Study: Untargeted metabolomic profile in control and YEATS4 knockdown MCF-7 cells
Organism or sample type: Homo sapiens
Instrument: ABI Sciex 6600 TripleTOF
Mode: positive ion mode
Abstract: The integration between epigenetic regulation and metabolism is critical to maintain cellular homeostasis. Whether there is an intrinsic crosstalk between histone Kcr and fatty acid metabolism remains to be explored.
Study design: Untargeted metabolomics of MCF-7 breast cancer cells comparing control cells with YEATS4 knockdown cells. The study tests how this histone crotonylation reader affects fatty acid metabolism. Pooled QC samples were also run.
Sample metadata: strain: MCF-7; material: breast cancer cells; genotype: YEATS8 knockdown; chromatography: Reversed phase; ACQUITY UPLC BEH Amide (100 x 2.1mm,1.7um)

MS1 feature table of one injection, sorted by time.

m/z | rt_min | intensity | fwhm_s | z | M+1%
1006.968 | 8.07 | 1.8e3 | 3 | - | -
1038.044 | 8.07 | 1.8e3 | 2 | - | -
1002.971 | 8.07 | 1.6e3 | 3 | - | -
351.253 | 8.08 | 4.6e3 | 3 | - | -
306.230 | 8.08 | 4.2e3 | 4 | - | -
846.345 | 8.08 | 2.7e3 | 3 | - | -
1002.160 | 8.08 | 2.7e3 | 3 | 1 | 33
1002.568 | 8.08 | 2.1e3 | 4 | - | -
310.099 | 8.08 | 2.0e3 | 21 | - | -
219.103 | 8.08 | 1.7e3 | 2 | - | -
1006.760 | 8.08 | 1.5e3 | 4 | - | -
839.140 | 8.08 | 1.5e3 | 3 | - | -
240.179 | 8.09 | 5.1e3 | 4 | - | -
233.644 | 8.09 | 4.6e3 | 4 | - | -
286.095 | 8.09 | 4.5e3 | 5 | - | -
136.935 | 8.09 | 3.6e3 | 36 | - | -
369.262 | 8.09 | 3.5e3 | 5 | 1 | 26
334.227 | 8.09 | 2.7e3 | 3 | - | -
345.262 | 8.09 | 1.8e3 | 7 | - | -
241.913 | 8.09 | 1.6e3 | 4 | - | -
1057.587 | 8.10 | 8.0e3 | 3 | - | -
878.862 | 8.10 | 4.4e3 | 4 | - | -
712.390 | 8.10 | 4.4e3 | 2 | - | -
1058.090 | 8.10 | 3.2e3 | 3 | - | -
1054.234 | 8.11 | 3.6e3 | 4 | - | -
991.407 | 8.11 | 3.4e3 | 4 | - | -
717.644 | 8.12 | 1.1e4 | 3 | 2 | 140
718.396 | 8.12 | 8.7e3 | 3 | - | -
574.516 | 8.12 | 8.6e3 | 3 | - | -
956.855 | 8.12 | 8.1e3 | 3 | 1 | 28
957.194 | 8.12 | 6.8e3 | 3 | - | -
574.718 | 8.12 | 6.7e3 | 3 | - | -
574.315 | 8.12 | 6.0e3 | 3 | - | -
957.525 | 8.12 | 5.7e3 | 3 | - | -
832.716 | 8.12 | 3.6e3 | 3 | - | -
1057.442 | 8.12 | 3.5e3 | 5 | - | -
575.118 | 8.12 | 2.7e3 | 4 | - | -
718.898 | 8.12 | 1.9e3 | 3 | - | -
703.044 | 8.13 | 2.8e3 | 3 | 3 | 78
147.084 | 8.14 | 2.0e3 | 8 | - | -
